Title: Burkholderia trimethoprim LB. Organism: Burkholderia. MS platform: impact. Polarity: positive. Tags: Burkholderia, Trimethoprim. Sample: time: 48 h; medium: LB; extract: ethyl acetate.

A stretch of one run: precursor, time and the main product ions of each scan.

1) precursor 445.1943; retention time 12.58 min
strong (>30%): 149.023 250.056 278.087 306.118
medium (5-30%): 105.033 164.963 193.993 202.999 220.952 222.025 238.964 259.061 307.121 324.978

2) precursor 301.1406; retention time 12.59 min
strong (>30%): 301.141
weak (<5%): 173.083 174.087 186.091 260.201

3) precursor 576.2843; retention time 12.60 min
strong (>30%): 301.141
medium (5-30%): 251.075 302.144 437.208 437.709
weak (<5%): 149.023 195.013 214.038 223.044 242.070 279.106 279.158 307.138 438.211

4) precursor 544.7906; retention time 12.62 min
strong (>30%): 405.715 406.216 489.230
medium (5-30%): 136.931 149.024 192.957 406.717 471.219
weak (<5%): 205.085 210.968

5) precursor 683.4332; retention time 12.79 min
strong (>30%): 407.324 683.434
weak (<5%): 408.327

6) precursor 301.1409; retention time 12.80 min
strong (>30%): 301.141
medium (5-30%): 173.084
weak (<5%): 186.091

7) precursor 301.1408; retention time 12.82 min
strong (>30%): 301.141
medium (5-30%): 173.083
weak (<5%): 174.087 186.092

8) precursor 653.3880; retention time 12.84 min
strong (>30%): 653.387
medium (5-30%): 375.251
weak (<5%): 376.254 595.383

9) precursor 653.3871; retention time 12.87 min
strong (>30%): 653.387
medium (5-30%): 375.251
weak (<5%): 313.120 376.254 595.381 596.386

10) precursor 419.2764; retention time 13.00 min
strong (>30%): 419.277
medium (5-30%): 120.044 284.198

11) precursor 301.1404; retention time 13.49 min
strong (>30%): 301.141
medium (5-30%): 80.049 81.070 83.086 95.085 97.101 111.117 245.227 263.237 281.247 299.260
weak (<5%): 69.070 109.101 121.101

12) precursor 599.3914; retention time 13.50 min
strong (>30%): 301.141 321.240
medium (5-30%): 281.248 299.259 302.146 322.244
weak (<5%): 83.086

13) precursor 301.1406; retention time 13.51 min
strong (>30%): 301.141
medium (5-30%): 80.050 83.086 95.086 97.101 109.102 281.247 299.259
weak (<5%): 81.070 111.117 119.085 245.225 263.236

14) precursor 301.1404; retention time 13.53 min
strong (>30%): 301.141
medium (5-30%): 80.049
weak (<5%): 83.085 95.086 97.101 109.101 299.257

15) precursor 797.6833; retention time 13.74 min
strong (>30%): 417.345
medium (5-30%): 403.329 404.333 418.348
weak (<5%): 419.350

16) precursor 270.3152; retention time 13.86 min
strong (>30%): 270.315
medium (5-30%): 173.084

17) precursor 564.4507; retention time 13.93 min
strong (>30%): 295.225 428.333 428.835
medium (5-30%): 283.194 293.178 301.206 311.190 329.200 347.212 429.337
weak (<5%): 223.101 241.112 265.184 296.229

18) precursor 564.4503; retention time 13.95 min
strong (>30%): 428.333 428.835
medium (5-30%): 283.195 295.224 301.207 311.189 329.200 347.212 429.337
weak (<5%): 223.101 237.115 265.184 293.177 429.838

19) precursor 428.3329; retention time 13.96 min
strong (>30%): 428.332
medium (5-30%): 237.116 241.112 255.128 265.183 273.138 283.196 292.216 293.180 301.220 310.226 311.190 329.201 347.210

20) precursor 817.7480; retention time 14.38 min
strong (>30%): 145.133 409.378
medium (5-30%): 86.096 128.107 410.382
weak (<5%): 146.137 350.341 367.368 411.385

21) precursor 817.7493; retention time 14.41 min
strong (>30%): 145.133 409.379
medium (5-30%): 86.097 128.107 410.382
weak (<5%): 146.137 350.342 367.368 411.386 431.361

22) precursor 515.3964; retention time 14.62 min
strong (>30%): 231.142 350.257 350.759 515.395
medium (5-30%): 112.028 131.002 223.049 295.194 313.206 331.215 351.260 387.241
weak (<5%): 85.101 240.149

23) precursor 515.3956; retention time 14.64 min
strong (>30%): 231.143 350.258 350.760 515.396
medium (5-30%): 85.101 112.028 131.002 223.049 240.149 295.194 313.205 331.216 351.262 387.242

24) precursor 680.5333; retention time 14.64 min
strong (>30%): 350.258 350.760 353.266 515.396
medium (5-30%): 231.143 351.261 354.270 515.898 516.399
weak (<5%): 359.263 387.243 516.901

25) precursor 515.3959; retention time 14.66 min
strong (>30%): 350.257 350.759 515.396
medium (5-30%): 112.028 131.002 223.049 231.143 295.194 313.205 331.216 351.261 387.242
weak (<5%): 85.101 240.149

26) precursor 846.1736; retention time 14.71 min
strong (>30%): 350.258 350.760 515.396
medium (5-30%): 351.261 515.898 516.399
weak (<5%): 351.762 352.255 359.263 516.901 680.534

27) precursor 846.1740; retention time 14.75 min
strong (>30%): 350.258 350.759 515.396
medium (5-30%): 351.260 515.898 516.399
weak (<5%): 359.264 516.900 518.847 680.532 681.036 683.987

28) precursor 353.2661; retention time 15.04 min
strong (>30%): 353.266
medium (5-30%): 84.081 85.064 102.091
weak (<5%): 81.070

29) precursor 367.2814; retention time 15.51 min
strong (>30%): 367.282
medium (5-30%): 84.081 85.065 102.091 124.076
weak (<5%): 320.294

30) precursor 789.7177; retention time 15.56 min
strong (>30%): 84.081 395.363
medium (5-30%): 377.352 396.366
weak (<5%): 85.084 112.112 128.107 145.134 334.310 351.337 397.370

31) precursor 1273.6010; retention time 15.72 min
strong (>30%): 637.306 638.309 1273.604
medium (5-30%): 581.243 639.312
weak (<5%): 582.246

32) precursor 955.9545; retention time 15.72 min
strong (>30%): 581.243 637.306 638.309
medium (5-30%): 582.248 639.313
weak (<5%): 525.181 583.251

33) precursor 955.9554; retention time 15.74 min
strong (>30%): 581.243 637.305 638.309
medium (5-30%): 582.246 639.312
weak (<5%): 525.180

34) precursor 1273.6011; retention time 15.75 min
strong (>30%): 637.305 638.308 1273.603
medium (5-30%): 581.243 639.312
weak (<5%): 582.245

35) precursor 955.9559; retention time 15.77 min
strong (>30%): 581.243 637.305 638.308
medium (5-30%): 582.246 639.312
weak (<5%): 525.180

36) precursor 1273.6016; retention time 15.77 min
strong (>30%): 637.305 638.309 1273.603
medium (5-30%): 581.243 639.312
weak (<5%): 582.246

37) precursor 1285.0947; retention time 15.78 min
strong (>30%): 637.305 638.310 659.288 1273.603
medium (5-30%): 581.245 639.310 660.292 966.443 966.947 967.447 1274.607 1275.612 1285.092
weak (<5%): 661.295

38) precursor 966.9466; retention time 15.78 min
strong (>30%): 581.242 637.305 638.309 659.287 966.948
medium (5-30%): 334.310 335.316 582.245 639.310 660.291 661.293
weak (<5%): 329.256 525.177 654.329

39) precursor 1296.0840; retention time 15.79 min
strong (>30%): 659.288 660.291 1296.086
medium (5-30%): 661.295 977.435 977.937 978.439 1293.081 1293.584
weak (<5%): 637.305 659.789 978.941 1292.577 1294.087

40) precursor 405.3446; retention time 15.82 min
strong (>30%): 405.345
medium (5-30%): 361.319
weak (<5%): 81.018 94.026 221.175 250.176 266.174 362.323 389.314

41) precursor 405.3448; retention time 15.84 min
strong (>30%): 405.345
medium (5-30%): 361.319
weak (<5%): 81.019 221.174 250.178 266.174 362.322

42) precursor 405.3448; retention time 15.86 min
strong (>30%): 405.345
medium (5-30%): 361.319
weak (<5%): 81.019 94.026 178.122 221.175 250.178 266.172 313.206 362.322

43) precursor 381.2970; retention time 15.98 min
strong (>30%): 84.081 381.297
weak (<5%): 86.097 295.193

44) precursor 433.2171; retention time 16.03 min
strong (>30%): 433.217
medium (5-30%): 250.007 431.360
weak (<5%): 252.003

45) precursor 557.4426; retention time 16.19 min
strong (>30%): 245.158 378.289 378.791 557.442
medium (5-30%): 112.028 121.034 131.002 223.049 254.164 323.227 341.236 359.247 379.293 415.274

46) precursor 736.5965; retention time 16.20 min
strong (>30%): 378.290 381.298
medium (5-30%): 378.792 379.292 382.302 557.444 557.945 558.446
weak (<5%): 245.159

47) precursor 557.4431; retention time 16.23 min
strong (>30%): 245.159 378.289 378.791 557.443
medium (5-30%): 112.028 131.001 223.049 254.164 323.225 341.236 341.305 359.249 379.293 415.273

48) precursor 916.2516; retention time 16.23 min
strong (>30%): 378.289 378.791 557.443 557.945
medium (5-30%): 379.292 558.446
weak (<5%): 379.793 380.287 558.947 736.596 737.098

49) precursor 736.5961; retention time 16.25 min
strong (>30%): 378.289 381.298
medium (5-30%): 378.791 379.292 382.302 557.443 557.945 558.446
weak (<5%): 245.159

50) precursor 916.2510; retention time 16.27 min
strong (>30%): 378.289 378.791 557.443 557.944
medium (5-30%): 379.292 558.445
weak (<5%): 379.793 380.286 558.947 736.597 737.097

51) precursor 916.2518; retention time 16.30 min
strong (>30%): 378.289 378.791 557.443 557.945
medium (5-30%): 379.293 558.447
weak (<5%): 379.792 380.290 558.947 736.598 737.098 737.600

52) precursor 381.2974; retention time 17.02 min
strong (>30%): 381.298
medium (5-30%): 84.081 353.237 379.282 379.367
weak (<5%): 86.096

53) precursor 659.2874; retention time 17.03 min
strong (>30%): 659.286
medium (5-30%): 331.272
weak (<5%): 332.274

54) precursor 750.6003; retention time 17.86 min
strong (>30%): 413.267
medium (5-30%): 301.142 414.270
weak (<5%): 189.016 415.272

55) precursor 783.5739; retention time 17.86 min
strong (>30%): 393.298 413.267
medium (5-30%): 301.141 394.301 414.271
weak (<5%): 395.302

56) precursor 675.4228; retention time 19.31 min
strong (>30%): 675.422
weak (<5%): 137.069

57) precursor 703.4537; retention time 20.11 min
strong (>30%): 703.454
weak (<5%): 119.086

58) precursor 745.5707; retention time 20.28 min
strong (>30%): 433.304 745.569
medium (5-30%): 151.084 197.091 434.306

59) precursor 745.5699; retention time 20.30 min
strong (>30%): 433.304 745.569
medium (5-30%): 151.084 197.090 434.307
weak (<5%): 152.067

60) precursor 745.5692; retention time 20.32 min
strong (>30%): 433.305 745.570
medium (5-30%): 151.085 152.069 197.090 434.308
weak (<5%): 223.069 435.312 451.314

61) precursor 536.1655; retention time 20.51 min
strong (>30%): 73.047 147.066 149.045 281.052 299.062
medium (5-30%): 221.086 225.043 282.053 300.063 326.967 344.978 503.108 519.139 536.166

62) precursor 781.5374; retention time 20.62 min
strong (>30%): 781.537
weak (<5%): 257.080 272.102

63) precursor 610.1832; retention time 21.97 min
strong (>30%): 73.047 147.065 149.045 221.085 239.095 266.999 281.051 285.010 299.062 355.070 356.071 610.184
medium (5-30%): 357.068 400.986

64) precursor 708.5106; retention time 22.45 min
strong (>30%): 495.266 496.269 551.328 663.452 664.457 708.510
medium (5-30%): 439.203 440.208 552.331 607.393 608.395 706.147 706.482 706.818

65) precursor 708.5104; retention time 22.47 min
strong (>30%): 495.265 496.269 551.328 663.452 708.510
medium (5-30%): 383.141 439.203 440.207 497.274 552.331 607.391 664.457 706.479
weak (<5%): 608.396

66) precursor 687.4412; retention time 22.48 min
strong (>30%): 685.434
medium (5-30%): 687.439

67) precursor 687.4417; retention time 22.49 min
strong (>30%): 685.434
medium (5-30%): 687.440

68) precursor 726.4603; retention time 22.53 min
strong (>30%): 685.435 686.439
medium (5-30%): 687.441

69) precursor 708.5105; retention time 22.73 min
strong (>30%): 495.266 496.269 551.329 663.454 708.511
medium (5-30%): 355.284 439.204 440.207 552.330 607.390 664.456
weak (<5%): 497.274 608.395 665.461

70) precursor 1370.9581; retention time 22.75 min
strong (>30%): 663.454 708.511 709.515
medium (5-30%): 607.390 664.456 710.517
weak (<5%): 1370.959

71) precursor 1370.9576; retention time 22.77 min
strong (>30%): 663.452 708.509 709.515
medium (5-30%): 607.391 664.456 710.516 1370.956
weak (<5%): 608.392

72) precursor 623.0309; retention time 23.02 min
strong (>30%): 475.993 477.991 540.008 623.030

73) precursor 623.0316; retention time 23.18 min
strong (>30%): 393.970 477.988 540.006 623.031
medium (5-30%): 331.953

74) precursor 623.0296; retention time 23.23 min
strong (>30%): 393.971 477.994 540.004 623.032
medium (5-30%): 331.954

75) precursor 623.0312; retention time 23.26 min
strong (>30%): 393.972 477.990 540.005 623.031
medium (5-30%): 455.989

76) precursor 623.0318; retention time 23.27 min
strong (>30%): 331.955 413.975 455.986 475.997 477.991 540.006 623.031

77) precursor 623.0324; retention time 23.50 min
strong (>30%): 331.954 393.972 475.991 477.989 540.006 623.031
